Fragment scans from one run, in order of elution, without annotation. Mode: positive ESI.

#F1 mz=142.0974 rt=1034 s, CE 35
# S (above 50% of base peak)
97.959
# W (below 10%)
114.054

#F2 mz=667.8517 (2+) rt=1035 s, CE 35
# S (above 50% of base peak)
659.038; 837.443
# M (10-50%)
268.191; 351.164; 450.198; 480.116; 534.620; 537.286; 608.409; 650.209; 736.388; 838.596; 966.451; 967.431; 1067.570; 1068.541
# W (below 10%)
369.146; 498.076; 525.566; 780.413; 798.407; 948.443

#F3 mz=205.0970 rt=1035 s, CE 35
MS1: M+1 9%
# S (above 50% of base peak)
188.086

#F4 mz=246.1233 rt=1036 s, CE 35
# S (above 50% of base peak)
205.050
# M (10-50%)
203.002; 204.066; 207.056; 222.953
# W (below 10%)
179.966; 182.140; 184.780; 190.160; 199.858; 202.038; 217.010; 218.017; 218.850; 219.921; 225.817; 228.057; 233.767; 236.825; 240.832

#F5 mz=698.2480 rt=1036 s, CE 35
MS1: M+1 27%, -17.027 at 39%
# S (above 50% of base peak)
325.261; 367.037; 466.161; 475.916; 498.461; 566.524; 567.353; 576.394; 603.781; 637.075; 677.951; 679.304; 680.120; 681.479
# M (10-50%)
329.332; 374.374; 407.358; 481.289; 486.437; 487.217; 635.969; 659.944

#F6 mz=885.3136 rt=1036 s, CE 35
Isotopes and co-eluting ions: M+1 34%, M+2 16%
# S (above 50% of base peak)
691.166
# M (10-50%)
325.056; 367.136
# W (below 10%)
271.241; 349.194; 350.152; 379.707; 397.040; 460.112; 499.979; 529.094; 538.688; 663.090; 673.045

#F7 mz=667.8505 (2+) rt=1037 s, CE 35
# S (above 50% of base peak)
351.215; 650.126; 659.030; 837.450; 1067.540
# M (10-50%)
268.091; 369.166; 450.312; 463.162; 480.080; 534.523; 537.248; 599.171; 608.394; 646.170; 736.436; 780.388; 838.475; 966.515; 967.614; 1068.595; 1178.567

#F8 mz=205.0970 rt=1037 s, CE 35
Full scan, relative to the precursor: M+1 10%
# S (above 50% of base peak)
188.097

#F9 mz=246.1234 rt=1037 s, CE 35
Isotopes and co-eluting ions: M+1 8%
# S (above 50% of base peak)
204.986
# M (10-50%)
204.109; 222.952
# W (below 10%)
172.906; 177.079; 182.212; 183.034; 191.224; 200.106; 202.083; 203.031; 206.951; 208.122; 217.019; 218.075; 219.003; 226.142; 227.948; 230.842; 234.134; 237.264; 240.789

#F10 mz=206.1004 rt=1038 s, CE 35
# S (above 50% of base peak)
189.065

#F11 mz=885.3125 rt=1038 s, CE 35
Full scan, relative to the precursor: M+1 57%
# S (above 50% of base peak)
691.184
# M (10-50%)
324.963; 367.156; 690.547
# W (below 10%)
270.896; 289.145; 303.991; 323.875; 349.101; 433.510; 438.271; 529.081; 673.129; 674.155; 675.632; 709.012; 719.216; 820.882; 834.675; 839.138; 840.442; 866.664

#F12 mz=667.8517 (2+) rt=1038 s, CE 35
# S (above 50% of base peak)
351.187; 650.145; 659.033; 837.420
# M (10-50%)
268.102; 369.152; 450.345; 463.351; 480.101; 534.510; 537.275; 599.315; 608.342; 609.297; 736.427; 838.375; 966.419; 967.496; 1067.505; 1068.559
# W (below 10%)
798.349; 948.493

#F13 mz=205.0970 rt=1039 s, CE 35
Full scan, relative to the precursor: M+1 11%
# S (above 50% of base peak)
188.103

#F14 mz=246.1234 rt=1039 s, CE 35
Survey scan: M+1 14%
# S (above 50% of base peak)
204.949
# M (10-50%)
222.862
# W (below 10%)
140.105; 172.098; 175.992; 182.107; 200.099; 202.005; 202.896; 204.026; 205.844; 207.127; 208.032; 211.163; 217.008; 218.008; 218.928; 224.786; 227.954; 231.024; 240.872

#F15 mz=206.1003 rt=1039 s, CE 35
# S (above 50% of base peak)
189.072

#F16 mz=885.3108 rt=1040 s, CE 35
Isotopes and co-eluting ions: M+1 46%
# S (above 50% of base peak)
691.256
# M (10-50%)
325.027
# W (below 10%)
254.083; 291.882; 314.209; 367.144; 511.441; 512.368; 514.036; 536.745; 562.260; 571.461; 592.635; 685.268; 737.598; 746.884; 756.123; 783.037; 836.548; 864.747; 866.398; 867.391

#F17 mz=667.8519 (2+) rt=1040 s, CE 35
# S (above 50% of base peak)
659.029; 837.435
# M (10-50%)
268.062; 351.194; 369.189; 450.279; 463.139; 480.185; 534.507; 537.370; 599.245; 608.382; 609.376; 646.225; 649.803; 650.653; 736.484; 838.483; 966.361; 967.571; 1067.494; 1068.586

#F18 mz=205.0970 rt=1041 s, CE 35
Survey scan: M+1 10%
# S (above 50% of base peak)
188.041

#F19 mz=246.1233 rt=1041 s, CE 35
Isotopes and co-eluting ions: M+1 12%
# S (above 50% of base peak)
205.004
# M (10-50%)
202.937; 203.980; 206.962; 222.961
# W (below 10%)
173.005; 176.168; 176.799; 182.184; 188.081; 200.163; 202.210; 206.045; 208.994; 214.242; 217.099; 217.978; 218.898; 224.894; 228.148; 236.768; 241.049

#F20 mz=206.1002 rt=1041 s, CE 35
# S (above 50% of base peak)
189.005

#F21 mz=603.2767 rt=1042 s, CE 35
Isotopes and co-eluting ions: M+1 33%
# S (above 50% of base peak)
205.097
# M (10-50%)
188.032
# W (below 10%)
428.182; 436.833; 440.988; 456.171; 458.046; 470.837; 479.848; 481.117; 487.259; 488.190; 509.256; 549.884; 556.694; 558.282; 559.179; 566.919; 584.223; 585.123; 587.430; 589.006

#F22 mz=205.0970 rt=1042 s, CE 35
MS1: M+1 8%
# S (above 50% of base peak)
188.054

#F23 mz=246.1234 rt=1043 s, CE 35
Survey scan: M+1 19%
# S (above 50% of base peak)
205.027
# M (10-50%)
204.128; 206.968; 222.952
# W (below 10%)
176.117; 177.002; 199.940; 201.925; 202.881; 205.973; 211.161; 214.928; 218.129; 219.022; 225.023; 225.804; 228.067; 236.961

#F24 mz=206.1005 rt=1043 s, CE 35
# S (above 50% of base peak)
189.038

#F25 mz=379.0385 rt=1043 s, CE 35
# S (above 50% of base peak)
310.967
# M (10-50%)
309.992
# W (below 10%)
360.972

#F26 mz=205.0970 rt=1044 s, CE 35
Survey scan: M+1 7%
# S (above 50% of base peak)
188.049

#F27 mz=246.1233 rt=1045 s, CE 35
# S (above 50% of base peak)
204.984
# M (10-50%)
203.013; 204.090; 223.004
# W (below 10%)
176.070; 182.223; 185.931; 190.122; 202.087; 205.982; 207.015; 210.092; 211.208; 217.998; 219.003; 224.910; 228.095; 231.070; 240.727

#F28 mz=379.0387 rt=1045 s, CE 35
# S (above 50% of base peak)
310.966
# M (10-50%)
309.977

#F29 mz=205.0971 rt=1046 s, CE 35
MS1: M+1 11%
# S (above 50% of base peak)
188.068

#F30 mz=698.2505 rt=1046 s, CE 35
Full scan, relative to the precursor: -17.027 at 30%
# S (above 50% of base peak)
618.233; 679.106; 680.237
# M (10-50%)
222.069; 267.229; 305.337; 336.802; 356.026; 369.020; 374.223; 466.320; 482.677; 517.667; 536.208; 565.674; 583.949; 608.318; 610.213; 652.677; 663.530; 668.027; 675.125

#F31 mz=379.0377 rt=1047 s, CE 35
# S (above 50% of base peak)
310.979
# M (10-50%)
310.010
# W (below 10%)
277.089; 313.061

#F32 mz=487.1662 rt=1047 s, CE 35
# S (above 50% of base peak)
325.012; 455.875; 456.922; 472.036
# M (10-50%)
265.228; 399.124; 425.900; 426.987; 455.268; 457.918; 469.017; 471.332; 472.979
# W (below 10%)
344.199; 364.905; 370.858; 389.383; 390.293; 397.212; 407.124; 437.778; 459.168

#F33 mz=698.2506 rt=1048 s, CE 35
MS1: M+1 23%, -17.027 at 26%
# S (above 50% of base peak)
663.817; 680.283
# M (10-50%)
286.159; 310.292; 427.895; 440.385; 461.980; 491.920; 501.133; 509.866; 518.219; 534.061; 536.346; 549.269; 565.428; 582.470; 583.466; 584.643; 625.398; 639.085; 669.372; 681.280

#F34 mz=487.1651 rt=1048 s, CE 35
# S (above 50% of base peak)
325.031; 471.894
# M (10-50%)
265.171; 325.725; 399.072; 416.107; 425.221; 425.982; 427.126; 455.029; 455.933; 456.911; 469.290; 470.844; 472.894
# W (below 10%)
262.916; 306.747; 378.876; 397.357; 406.053; 443.242; 445.203

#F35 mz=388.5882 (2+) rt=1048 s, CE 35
# S (above 50% of base peak)
351.978; 355.011; 369.730; 372.904
# M (10-50%)
339.930; 340.927; 353.022; 356.055; 356.922; 357.842; 371.005; 372.168; 373.949
# W (below 10%)
332.993; 342.101; 343.113; 346.298; 351.254; 354.281; 358.683; 367.737; 374.830

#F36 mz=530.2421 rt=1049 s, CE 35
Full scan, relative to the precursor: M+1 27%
# S (above 50% of base peak)
440.193
# W (below 10%)
220.078

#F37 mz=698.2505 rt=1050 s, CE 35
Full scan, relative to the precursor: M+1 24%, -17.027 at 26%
# S (above 50% of base peak)
672.745; 680.309; 681.415
# M (10-50%)
295.024; 378.327; 458.201; 473.149; 484.544; 487.125; 500.730; 518.128; 529.710; 539.693; 566.650; 583.162; 586.720; 607.993; 609.359; 614.541; 651.965; 677.487; 678.954

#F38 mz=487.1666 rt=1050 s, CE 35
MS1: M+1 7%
# S (above 50% of base peak)
324.999; 471.916
# M (10-50%)
145.022; 288.116; 399.005; 400.111; 406.275; 413.284; 440.992; 455.972; 457.007; 469.223; 471.171; 472.938
# W (below 10%)
218.058; 265.071; 365.199; 396.736; 426.123; 442.015; 445.901; 455.121

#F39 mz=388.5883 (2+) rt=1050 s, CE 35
# S (above 50% of base peak)
352.001; 354.992; 369.747; 372.831
# M (10-50%)
340.990; 353.024; 354.332; 356.033; 356.960; 370.957; 373.927
# W (below 10%)
327.308; 339.077; 339.970; 341.876; 357.916; 358.867; 374.758; 375.747; 395.935

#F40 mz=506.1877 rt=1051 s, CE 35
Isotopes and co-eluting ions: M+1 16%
# S (above 50% of base peak)
324.945
# M (10-50%)
165.092
# W (below 10%)
147.025; 162.948; 271.010; 288.290; 289.072; 308.146; 309.001; 326.129; 326.782; 341.979; 344.188; 352.092; 359.184; 378.043; 409.226; 418.133; 459.887; 470.838; 487.972; 488.804

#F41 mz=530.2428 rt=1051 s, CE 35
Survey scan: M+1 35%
# S (above 50% of base peak)
440.227
# W (below 10%)
220.120

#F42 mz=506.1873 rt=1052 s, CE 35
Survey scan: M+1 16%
# S (above 50% of base peak)
324.955
# W (below 10%)
147.091; 163.023; 165.046; 271.073; 288.286; 288.979; 307.993; 309.016; 325.948; 326.719; 342.085; 359.057; 378.009; 470.974; 488.450; 490.537

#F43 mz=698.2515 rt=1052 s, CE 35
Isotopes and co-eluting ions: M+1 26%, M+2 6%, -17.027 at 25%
# S (above 50% of base peak)
512.261; 530.079; 610.555; 624.317; 652.946; 680.465
# M (10-50%)
380.280; 445.275; 449.488; 468.987; 485.944; 513.406; 535.181; 600.999; 639.505; 648.281; 654.019; 662.148; 665.295; 668.825; 679.235; 681.427

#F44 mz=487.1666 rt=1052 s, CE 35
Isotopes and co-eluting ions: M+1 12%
# S (above 50% of base peak)
325.043; 455.962; 471.731
# M (10-50%)
365.131; 397.115; 406.160; 456.950; 469.058; 472.874
# W (below 10%)
163.129; 265.090; 321.042; 324.052; 341.059; 380.673; 399.138; 426.025; 426.920; 440.891; 453.050; 476.121; 478.266

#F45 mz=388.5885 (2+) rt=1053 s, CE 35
# S (above 50% of base peak)
351.935; 355.054; 369.765; 372.812
# M (10-50%)
339.988; 340.981; 352.972; 356.175; 356.994; 370.963; 373.925
# W (below 10%)
342.000; 354.256; 358.018; 358.837; 374.843; 375.600; 386.795; 388.594

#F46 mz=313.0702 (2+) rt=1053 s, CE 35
# S (above 50% of base peak)
211.003; 285.121; 294.835; 297.097
# M (10-50%)
169.127; 197.040; 206.946; 212.227; 217.067; 222.967; 237.046; 246.952; 249.135; 267.029; 270.958; 271.950; 283.154; 296.346; 298.052
# W (below 10%)
204.926; 248.245; 284.081

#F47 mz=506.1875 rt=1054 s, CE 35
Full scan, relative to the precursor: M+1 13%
# S (above 50% of base peak)
325.001
# M (10-50%)
165.046
# W (below 10%)
145.084; 147.033; 162.999; 271.001; 289.071; 308.229; 309.081; 324.278; 326.173; 326.886; 342.078; 470.703; 487.035; 488.093; 488.788

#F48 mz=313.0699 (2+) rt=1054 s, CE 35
# S (above 50% of base peak)
247.134; 284.989; 295.006
# M (10-50%)
205.069; 207.179; 211.052; 222.678; 231.381; 237.141; 248.271; 249.012; 264.767; 267.137; 269.363; 271.143; 272.221; 283.151; 294.394; 297.021; 297.989
# W (below 10%)
256.345; 286.082

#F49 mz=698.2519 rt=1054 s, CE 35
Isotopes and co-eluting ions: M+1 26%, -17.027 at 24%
# S (above 50% of base peak)
400.105; 428.366; 536.039; 610.313; 668.125; 681.551
# M (10-50%)
220.925; 242.288; 275.153; 336.251; 475.463; 522.312; 531.826; 548.295; 590.785; 609.683; 616.138; 623.924; 652.054; 671.498; 679.485; 680.330

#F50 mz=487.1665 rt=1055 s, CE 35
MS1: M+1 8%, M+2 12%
# S (above 50% of base peak)
471.993
# M (10-50%)
325.130; 381.271; 396.309; 397.237; 399.058; 406.121; 455.411; 456.063; 456.980; 470.795; 472.987
# W (below 10%)
354.787; 371.357; 382.143; 426.088; 427.107; 440.869; 444.224; 445.875; 457.846; 468.961

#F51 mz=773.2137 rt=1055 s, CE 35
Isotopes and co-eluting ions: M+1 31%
# S (above 50% of base peak)
287.070; 448.995
# M (10-50%)
611.079
# W (below 10%)
353.219; 385.089; 458.528; 473.020; 491.192; 508.821; 539.201; 541.060; 575.090; 596.984; 622.743; 639.300; 641.607; 683.349; 690.350; 693.003; 716.347; 736.392; 754.606

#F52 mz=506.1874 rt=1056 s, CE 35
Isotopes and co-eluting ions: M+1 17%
# S (above 50% of base peak)
324.951
# M (10-50%)
326.667
# W (below 10%)
147.147; 162.997; 165.183; 271.061; 288.870; 308.989; 326.050; 342.203; 486.931; 487.897; 488.717; 490.071

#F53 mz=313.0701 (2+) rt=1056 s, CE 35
# S (above 50% of base peak)
247.040; 284.958
# M (10-50%)
130.203; 205.038; 207.038; 211.001; 223.066; 237.039; 249.165; 253.012; 267.118; 268.874; 270.100; 270.855; 272.032; 283.229; 291.988; 294.334; 295.147; 297.219; 298.140; 371.937

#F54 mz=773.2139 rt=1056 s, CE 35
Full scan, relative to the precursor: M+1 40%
# S (above 50% of base peak)
287.133; 449.132
# M (10-50%)
610.962
# W (below 10%)
353.026; 378.107; 430.913; 470.293; 519.277; 530.169; 561.039; 574.420; 588.584; 593.438; 604.241; 609.123; 628.902; 639.244; 658.609; 670.624; 725.899; 758.051; 762.336

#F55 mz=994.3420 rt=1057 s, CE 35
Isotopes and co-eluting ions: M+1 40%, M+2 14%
# S (above 50% of base peak)
654.025; 747.881; 830.097; 846.443; 975.862
# M (10-50%)
385.908; 481.053; 503.109; 638.271; 837.850; 863.822; 914.395; 947.543; 950.379; 976.785
# W (below 10%)
714.444; 965.136

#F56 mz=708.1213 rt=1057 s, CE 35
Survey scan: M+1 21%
# S (above 50% of base peak)
378.098
# M (10-50%)
543.672
# W (below 10%)
275.960; 302.150; 303.269; 312.166; 316.196; 342.102; 376.268; 381.976; 384.026; 432.789; 464.325; 514.146; 515.734; 536.379; 542.145; 545.767; 548.327; 663.134; 686.526; 689.815

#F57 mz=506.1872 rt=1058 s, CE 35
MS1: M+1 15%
# S (above 50% of base peak)
324.932
# W (below 10%)
145.087; 147.145; 162.940; 165.004; 270.986; 288.926; 308.026; 308.982; 325.920; 326.756; 342.146; 378.039; 470.386; 488.398; 496.796

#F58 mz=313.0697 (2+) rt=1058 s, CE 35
# S (above 50% of base peak)
247.041; 285.020
# M (10-50%)
115.331; 130.274; 204.974; 211.037; 213.064; 223.117; 246.021; 248.198; 249.022; 269.016; 270.132; 271.079; 282.894; 294.592; 295.227; 296.958; 297.861; 303.802
# W (below 10%)
177.921; 271.951

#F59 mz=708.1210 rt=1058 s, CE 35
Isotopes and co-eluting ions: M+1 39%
# S (above 50% of base peak)
377.999
# M (10-50%)
543.717
# W (below 10%)
271.824; 276.122; 280.118; 344.315; 364.056; 381.887; 452.259; 513.843; 526.030; 541.772; 545.815; 560.417; 601.506; 605.015; 618.290; 652.184; 652.800; 664.889; 672.185; 689.996

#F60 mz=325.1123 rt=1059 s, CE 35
# S (above 50% of base peak)
268.213
# M (10-50%)
269.161; 278.883
# W (below 10%)
127.073; 143.189; 145.010; 162.932; 171.090; 212.175; 270.968; 281.035; 282.008; 284.124; 288.849; 296.926; 306.903; 307.943; 308.980

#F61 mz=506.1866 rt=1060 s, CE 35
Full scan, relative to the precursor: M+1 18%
# S (above 50% of base peak)
324.902
# W (below 10%)
147.001; 162.999; 165.128; 270.985; 288.882; 308.018; 308.977; 326.287; 326.938; 342.060; 378.061; 431.254; 452.438; 470.488; 471.142; 473.991; 474.795; 487.350; 488.361; 489.924; 491.150

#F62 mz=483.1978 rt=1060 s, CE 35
# S (above 50% of base peak)
285.165; 303.083
# M (10-50%)
267.166; 321.169; 330.150; 362.180; 452.879; 465.090; 467.897; 468.944
# W (below 10%)
283.254; 349.048; 421.310; 437.151; 440.733; 442.144; 445.088; 447.270; 454.135; 456.508; 466.073; 474.304

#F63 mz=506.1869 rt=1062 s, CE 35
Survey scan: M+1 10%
# S (above 50% of base peak)
324.846
# M (10-50%)
162.897; 288.919; 307.962; 326.252; 378.097; 431.212; 460.033; 488.071; 490.049; 497.396
# W (below 10%)
147.123; 271.061; 279.697; 293.063; 342.086; 391.152; 437.969; 471.281; 474.183; 490.884; 493.180

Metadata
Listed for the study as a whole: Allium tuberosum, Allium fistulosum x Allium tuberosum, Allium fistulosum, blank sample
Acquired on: LTQ-FT (Thermo Fisher Scientific)
Sample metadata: tissue: leaf; cultivar: Nissatonegi; organism: Allium fistulosum
Data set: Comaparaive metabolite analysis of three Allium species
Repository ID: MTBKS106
